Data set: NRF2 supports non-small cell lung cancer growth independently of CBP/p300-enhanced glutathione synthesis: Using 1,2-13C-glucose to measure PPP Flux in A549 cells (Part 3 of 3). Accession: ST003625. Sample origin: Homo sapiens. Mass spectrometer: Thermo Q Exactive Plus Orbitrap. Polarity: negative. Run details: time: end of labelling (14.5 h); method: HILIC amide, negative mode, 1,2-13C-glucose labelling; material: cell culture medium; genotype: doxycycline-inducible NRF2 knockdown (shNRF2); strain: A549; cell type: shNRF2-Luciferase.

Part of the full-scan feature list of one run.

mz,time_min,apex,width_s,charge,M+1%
334.798,4.26,2.3e5,2,-,-
158.892,4.26,2.3e5,5,-,-
136.891,4.26,2.2e5,2,-,-
276.931,4.26,2.1e5,3,-,-
273.891,4.26,2.0e5,2,-,-
339.796,4.26,1.8e5,1,-,-
137.939,4.26,1.8e5,7,-,-
433.068,4.26,1.8e5,3,-,-
556.599,4.26,1.7e5,2,-,-
82.012,4.26,1.6e5,2,-,-
191.487,4.26,1.6e5,1,-,-
98.963,4.26,1.5e5,2,-,-
124.990,4.26,1.4e5,2,-,-
248.846,4.26,1.4e5,6,-,-
317.031,4.26,1.4e5,1,-,-
342.798,4.26,1.4e5,1,-,-
284.920,4.26,1.2e5,3,-,-
344.062,4.26,1.2e5,3,-,-
271.046,4.26,1.1e5,1,-,-
417.575,4.26,1.1e5,3,-,-
420.073,4.26,9.8e4,5,-,-
418.583,4.26,9.6e4,5,-,-
297.153,4.26,9.1e4,1,-,-
203.056,4.26,9.1e4,5,-,-
173.008,4.26,8.8e4,2,-,-
745.132,4.26,8.5e4,1,-,-
266.046,4.26,8.2e4,3,-,-
201.040,4.26,7.9e4,3,-,-
223.024,4.26,7.3e4,2,-,-
372.062,4.27,1.0e6,4,2,39
114.933,4.27,7.2e5,7,-,-
370.731,4.27,3.1e5,5,1,19
357.052,4.27,2.2e5,5,-,-
99.925,4.27,1.9e5,6,-,-
157.013,4.27,1.2e5,2,-,-
342.052,4.27,1.1e5,2,-,-
270.889,4.27,1.1e5,3,-,-
130.956,4.27,1.1e5,4,-,-
315.849,4.27,1.0e5,3,-,-
95.975,4.27,8.6e4,2,-,-
210.900,4.27,8.4e4,6,-,-
267.030,4.27,8.0e4,4,-,-
326.916,4.27,7.8e4,4,-,-
343.059,4.27,1.2e6,4,2,38
118.926,4.27,4.5e5,4,-,-
273.883,4.27,4.2e5,3,-,-
173.003,4.27,2.1e5,3,-,-
274.880,4.27,1.7e5,4,-,-
311.169,4.27,1.6e5,4,-,-
351.860,4.27,1.4e5,2,-,-
371.399,4.27,1.4e5,2,3,43
164.011,4.27,1.0e5,3,-,-
197.154,4.27,9.0e4,12,-,-
155.007,4.27,8.8e4,8,-,-
303.013,4.27,8.5e4,7,-,-
316.847,4.27,7.5e4,3,-,-
424.081,4.28,9.9e5,4,2,55
208.934,4.28,8.7e5,6,-,-
210.931,4.28,3.2e5,6,-,-
125.899,4.28,2.8e5,7,-,-
350.860,4.28,2.5e5,2,-,-
282.385,4.28,2.4e5,3,-,-
228.370,4.28,1.8e5,4,3,41
334.054,4.28,1.8e5,3,-,-
157.005,4.28,1.7e5,26,-,-
260.873,4.28,1.4e5,2,-,-
250.982,4.28,1.1e5,4,-,-
321.064,4.28,1.0e5,4,-,-
288.909,4.28,8.4e4,3,-,-
216.900,4.28,7.3e4,7,-,-
137.026,4.28,7.0e4,3,-,-
200.945,4.28,1.8e5,3,-,-
286.912,4.28,1.5e5,3,-,-
353.042,4.28,1.4e5,3,-,-
557.101,4.28,1.2e5,3,-,-
121.040,4.28,1.1e5,9,-,-
209.934,4.28,1.1e5,5,-,-
279.997,4.28,8.9e4,2,-,-
155.070,4.28,7.0e4,11,-,-
313.931,4.28,7.5e5,3,-,-
314.930,4.28,2.4e5,4,-,-
247.990,4.28,1.9e5,3,-,-
398.124,4.28,1.8e5,4,-,-
164.020,4.28,1.6e5,5,-,-
127.896,4.28,1.2e5,26,-,-
154.994,4.28,9.1e4,4,-,-
354.086,4.28,8.5e4,4,-,-
148.906,4.28,7.9e4,20,-,-
115.920,4.29,1.5e5,13,-,-
174.933,4.29,8.0e4,13,-,-
330.032,4.29,3.4e5,4,1,13
302.055,4.29,1.2e5,3,-,-
315.928,4.29,1.0e5,4,-,-
130.991,4.30,2.2e5,3,-,-
278.001,4.30,5.0e5,4,-,-
227.005,4.30,1.9e5,5,-,-
176.016,4.30,9.5e4,4,-,-
456.996,4.30,8.8e4,4,-,-
82.040,4.30,7.6e4,6,-,-
348.042,4.31,1.9e5,3,-,-
355.978,4.31,1.3e5,3,-,-
327.087,4.31,8.6e4,3,-,-
174.961,4.31,7.2e4,4,-,-
232.979,4.31,8.5e5,5,-,-
123.901,4.31,7.4e5,9,-,-
410.083,4.31,3.9e5,5,2,50
364.070,4.31,3.9e5,4,2,40
425.124,4.31,1.5e5,4,-,-
155.946,4.31,8.5e4,3,-,-
364.562,4.31,1.6e5,2,2,52
249.100,4.31,1.3e5,6,-,-
233.978,4.31,1.1e5,4,-,-
114.935,4.32,7.5e5,30,-,-
116.933,4.32,3.5e5,3,-,-
367.040,4.32,1.1e5,4,-,-
147.962,4.32,9.5e4,2,-,-
154.946,4.33,7.1e5,4,-,-
174.954,4.33,4.2e5,4,-,-
310.902,4.33,1.2e5,5,-,-
421.075,4.33,1.1e5,4,-,-
354.050,4.33,1.0e5,4,2,67
234.976,4.33,8.6e4,4,-,-
100.932,4.33,7.5e4,2,-,-
232.924,4.33,5.4e5,5,-,-
125.899,4.33,2.6e5,3,-,-
292.946,4.33,2.1e5,5,-,-
256.961,4.33,1.6e5,5,-,-
233.924,4.33,1.2e5,4,-,-
410.049,4.33,1.1e5,1,-,-
101.980,4.34,2.9e5,1,-,-
157.970,4.34,1.8e5,1,-,-
119.946,4.34,1.2e5,3,-,-
350.028,4.34,1.0e5,2,-,-
83.024,4.34,8.3e5,3,-,-
148.969,4.34,1.5e5,2,-,-
103.955,4.35,1.1e5,10,-,-
141.068,4.36,1.1e6,3,-,-
129.975,4.36,7.1e5,2,-,-
300.010,4.36,2.4e5,6,-,-
149.944,4.36,2.3e5,6,-,-
130.930,4.36,2.0e5,4,-,-
191.921,4.36,1.5e5,2,-,-
266.079,4.36,8.5e4,2,-,-
215.014,4.36,8.7e5,4,-,-
120.015,4.36,3.9e5,4,-,-
217.011,4.36,3.2e5,3,-,-
145.050,4.36,2.7e5,4,-,-
121.013,4.36,2.4e5,4,-,-
165.022,4.36,2.3e5,2,-,-
122.021,4.36,2.2e5,5,-,-
284.990,4.36,1.6e5,6,-,-
464.016,4.36,1.5e5,1,-,-
346.260,4.36,1.4e5,2,-,-
112.039,4.36,1.3e5,5,-,-
207.046,4.36,1.2e5,3,-,-
249.025,4.37,6.5e5,3,-,-
197.092,4.37,2.7e5,4,-,-
142.995,4.37,2.1e5,5,-,-
129.005,4.37,2.0e5,3,-,-
374.014,4.37,5.0e5,2,-,-
656.997,4.37,3.9e5,2,-,-
180.037,4.37,3.9e5,4,-,-
61.227,4.37,3.4e5,2,-,-
427.019,4.37,3.2e5,3,-,-
307.998,4.37,2.7e5,2,-,-
538.021,4.37,2.7e5,2,-,-
288.008,4.37,2.5e5,2,-,-
320.997,4.37,2.1e5,4,-,-
96.757,4.37,1.0e5,1,-,-
390.001,4.38,2.8e5,2,-,-
739.000,4.38,2.3e5,3,-,-
154.998,4.38,1.8e5,1,-,-
117.055,4.38,1.5e5,4,-,-
194.988,4.38,1.4e5,3,-,-
87.044,4.38,1.1e5,3,-,-
715.039,4.38,1.3e6,2,1,17
619.020,4.38,8.4e5,2,-,-
545.016,4.38,4.7e5,3,-,-
154.993,4.38,4.5e5,4,-,-
206.004,4.38,4.4e5,2,-,-
492.991,4.38,3.3e5,2,-,-
701.023,4.38,2.9e5,2,-,-
225.994,4.38,2.9e5,3,-,-
127.995,4.38,2.6e5,3,-,-
574.993,4.38,2.6e5,3,-,-
382.013,4.38,2.5e5,4,-,-
76.256,4.38,2.0e5,2,-,-
387.275,4.38,1.9e5,1,-,-
523.001,4.38,1.8e5,2,-,-
70.338,4.38,1.8e5,1,-,-
95.979,4.38,1.7e5,4,-,-
386.783,4.38,1.5e5,2,-,-
109.985,4.38,1.3e5,4,-,-
181.009,4.39,1.1e6,4,-,-
345.016,4.39,5.2e5,2,-,-
509.022,4.39,4.6e5,2,-,-
263.013,4.39,4.5e5,4,-,-
82.002,4.39,3.9e5,3,-,-
276.992,4.39,3.0e5,2,-,-
797.041,4.39,2.9e5,1,-,-
116.971,4.39,2.4e5,4,-,-
197.048,4.39,2.1e5,4,-,-
365.032,4.39,1.5e5,4,-,-
463.013,4.39,9.0e5,4,-,-
327.057,4.39,5.7e5,3,-,-
294.982,4.39,3.5e5,4,-,-
440.998,4.39,3.0e5,2,-,-
627.019,4.39,2.8e5,2,-,-
403.000,4.39,2.3e5,3,-,-
130.086,4.39,2.0e5,1,-,-
116.024,4.39,1.9e5,5,-,-
137.026,4.39,1.9e5,4,-,-
410.988,4.39,1.6e5,3,-,-
199.133,4.39,1.5e5,34,-,-
135.019,4.39,1.3e5,3,-,-
265.075,4.40,1.1e6,4,-,-
267.091,4.40,9.7e5,4,-,-
283.029,4.40,2.6e5,4,-,-
254.961,4.40,2.4e5,4,-,-
181.034,4.40,2.3e5,4,-,-
351.112,4.40,2.2e5,2,-,-
227.201,4.40,2.2e5,3,-,-
242.103,4.40,1.4e5,2,-,-
129.975,4.40,7.1e5,1,-,-
82.029,4.40,1.9e5,3,-,-
95.980,4.40,1.7e5,5,-,-
227.165,4.40,1.4e5,1,-,-
147.946,4.40,4.2e5,9,-,-
248.986,4.41,1.6e5,4,-,-
249.099,4.41,1.3e5,12,-,-
113.023,4.41,8.7e4,1,-,-
116.927,4.41,1.3e6,1,-,-
83.024,4.41,7.8e5,4,-,-
157.970,4.41,1.6e5,2,-,-
148.969,4.41,1.6e5,3,-,-
171.957,4.41,1.4e5,1,-,-
207.046,4.41,1.4e5,2,-,-
147.962,4.41,8.1e4,3,-,-
116.071,4.41,6.9e4,2,-,-
101.980,4.42,3.5e5,2,-,-
119.946,4.42,1.4e5,3,-,-
103.955,4.42,1.6e5,4,-,-
212.979,4.43,1.1e6,63,-,-
154.946,4.43,6.6e5,5,-,-
96.975,4.43,3.5e5,5,-,-
216.004,4.43,2.9e5,1,-,-
125.899,4.43,2.6e5,2,-,-
163.519,4.43,1.8e5,1,-,-
141.072,4.43,1.6e5,2,-,-
121.040,4.43,1.2e5,1,-,-
131.034,4.43,8.5e4,14,-,-
367.040,4.43,8.4e4,1,-,-
351.012,4.43,1.3e6,3,1,18
205.012,4.43,1.0e6,3,2,18
153.007,4.43,4.2e5,3,2,21
88.039,4.43,9.3e4,7,-,-
253.217,4.43,7.0e4,2,-,-
175.002,4.44,1.3e6,2,2,25
143.020,4.44,5.6e5,3,-,-
132.922,4.44,4.5e5,55,-,-
167.877,4.44,3.5e5,29,-,-
135.970,4.44,3.5e5,42,-,-
169.877,4.44,3.1e5,2,-,-
197.056,4.44,2.5e5,4,-,-
117.018,4.44,2.4e5,24,-,-
256.236,4.44,2.3e5,9,-,-
364.070,4.44,2.2e5,4,-,-
115.920,4.44,1.6e5,21,-,-
165.515,4.44,8.9e4,3,-,-
421.074,4.44,7.4e4,2,-,-
125.899,4.44,3.4e5,2,-,-
146.907,4.44,2.1e5,3,-,-
248.845,4.44,1.2e5,3,-,-
156.981,4.44,1.1e5,8,-,-
192.990,4.44,8.0e4,4,-,-
141.091,4.44,7.2e4,2,-,-
116.933,4.44,4.2e5,7,-,-
206.500,4.44,2.8e5,3,-,-
71.013,4.44,1.6e5,40,-,-
202.026,4.44,1.2e5,10,-,-
286.044,4.44,1.2e5,4,-,-
364.057,4.44,1.2e5,2,-,-
184.052,4.44,7.6e4,4,-,-
197.118,4.44,7.2e4,2,-,-
165.013,4.45,4.6e5,4,-,-
241.051,4.45,3.9e5,5,1,17
197.060,4.45,1.5e5,4,-,-
424.582,4.45,7.7e4,5,-,-
284.057,4.45,1.5e5,10,-,-
101.060,4.45,1.1e5,16,-,-
96.968,4.46,9.6e5,2,-,-
285.041,4.46,6.0e5,6,-,-
240.042,4.46,8.2e4,4,-,-
169.877,4.46,2.8e5,15,-,-
169.123,4.46,7.1e4,26,-,-
99.019,4.46,7.0e4,6,-,-
184.009,4.47,9.9e4,18,-,-
121.024,4.47,7.2e4,3,-,-
386.544,4.47,1.3e5,3,-,-
137.026,4.47,1.0e5,4,-,-
240.871,4.47,1.0e5,16,-,-
371.393,4.48,2.0e5,9,-,-
121.040,4.48,1.1e5,3,-,-
109.040,4.48,9.0e4,21,-,-
125.899,4.48,2.9e5,4,-,-
203.023,4.48,1.4e5,35,-,-
234.872,4.48,7.2e4,17,-,-
330.051,4.49,9.1e4,7,-,-
375.553,4.49,7.6e5,7,2,42
365.565,4.49,5.4e5,6,2,25
60.001,4.49,1.1e5,4,-,-
410.083,4.50,2.3e5,12,2,59
143.020,4.50,1.7e5,2,-,-
121.024,4.50,8.2e4,3,-,-
217.105,4.50,7.5e4,17,-,-
342.567,4.50,1.3e5,7,-,-
378.386,4.50,1.2e5,8,3,76
320.572,4.50,1.0e5,6,-,-
356.049,4.51,4.2e5,12,-,-
417.073,4.51,4.2e5,18,1,30
363.554,4.51,2.6e5,9,-,-
310.036,4.51,2.3e5,20,1,27
82.029,4.51,1.4e5,28,-,-
557.092,4.51,8.3e4,5,-,-
362.399,4.51,2.6e5,1,-,-
174.992,4.51,2.0e5,13,-,-
355.557,4.51,1.7e5,12,-,-
730.132,4.51,1.1e5,7,-,-
250.942,4.51,8.5e4,6,-,-
155.007,4.51,7.7e4,3,-,-
94.979,4.52,9.8e5,27,1,6
242.706,4.52,2.3e5,6,3,55
376.406,4.52,2.2e5,5,-,-
419.089,4.52,1.8e5,20,-,-
154.994,4.52,1.0e5,4,-,-
565.113,4.52,9.1e4,3,-,-
544.102,4.52,8.3e4,2,-,-
211.170,4.52,8.1e4,34,-,-
282.958,4.52,7.7e4,11,-,-
281.984,4.52,7.2e4,3,-,-
122.024,4.52,7.2e4,12,-,-
112.014,4.52,7.1e4,7,-,-
141.010,4.53,1.6e5,10,-,-
136.891,4.53,7.1e4,4,-,-
248.986,4.53,1.4e5,5,-,-
269.249,4.53,1.3e5,10,-,-
155.007,4.53,8.2e4,3,-,-
121.040,4.53,7.1e4,2,-,-
127.000,4.53,7.8e5,10,-,-
371.058,4.53,2.6e5,10,-,-
343.069,4.53,8.9e4,9,-,-
126.904,4.54,1.1e5,15,-,-
297.153,4.54,7.7e4,1,-,-
125.899,4.54,2.6e5,2,-,-
143.020,4.54,1.8e5,3,-,-
361.020,4.54,1.5e5,4,-,-
180.006,4.54,1.0e5,6,-,-
376.741,4.54,7.7e4,5,-,-
369.726,4.54,7.1e4,7,-,-
115.039,4.55,5.7e5,34,-,-
364.549,4.55,1.8e5,2,-,-
155.063,4.55,7.6e4,17,-,-
557.593,4.55,7.4e4,7,-,-
440.947,4.55,7.1e4,7,-,-
125.899,4.56,2.6e5,3,-,-
565.113,4.57,8.1e4,2,-,-
573.607,4.57,7.8e4,12,-,-
362.733,4.57,1.8e5,4,-,-
371.727,4.57,1.0e5,9,-,-
382.069,4.57,9.5e4,6,-,-
155.007,4.57,7.9e4,1,-,-
91.029,4.57,4.0e5,72,-,-
141.022,4.57,1.5e5,9,-,-
328.071,4.57,1.3e5,15,-,-
381.882,4.57,1.1e5,22,-,-
169.992,4.57,8.4e4,6,-,-
163.519,4.57,8.2e4,4,-,-
94.979,4.58,9.0e5,5,-,-
125.042,4.58,7.0e5,30,-,-
130.991,4.58,1.9e5,19,-,-
372.068,4.58,1.6e5,8,-,-
68.013,4.58,1.1e5,4,-,-
141.011,4.58,1.1e5,6,-,-
159.938,4.58,9.6e4,24,-,-
130.930,4.58,7.5e4,6,-,-
364.047,4.58,3.3e5,8,-,-
416.748,4.58,1.2e5,5,-,-
174.933,4.58,8.9e4,14,-,-
544.102,4.58,7.6e4,8,-,-
238.870,4.58,7.6e4,26,-,-
88.987,4.59,2.8e5,22,-,-
573.105,4.59,9.1e4,7,-,-
137.026,4.59,8.3e4,9,-,-
116.923,4.59,7.7e4,9,-,-
143.020,4.59,1.5e5,6,-,-
218.999,4.59,1.1e5,14,-,-
114.019,4.59,9.1e4,28,-,-
178.972,4.60,2.3e5,22,-,-
416.413,4.60,1.2e5,8,-,-
154.994,4.60,1.1e5,19,-,-
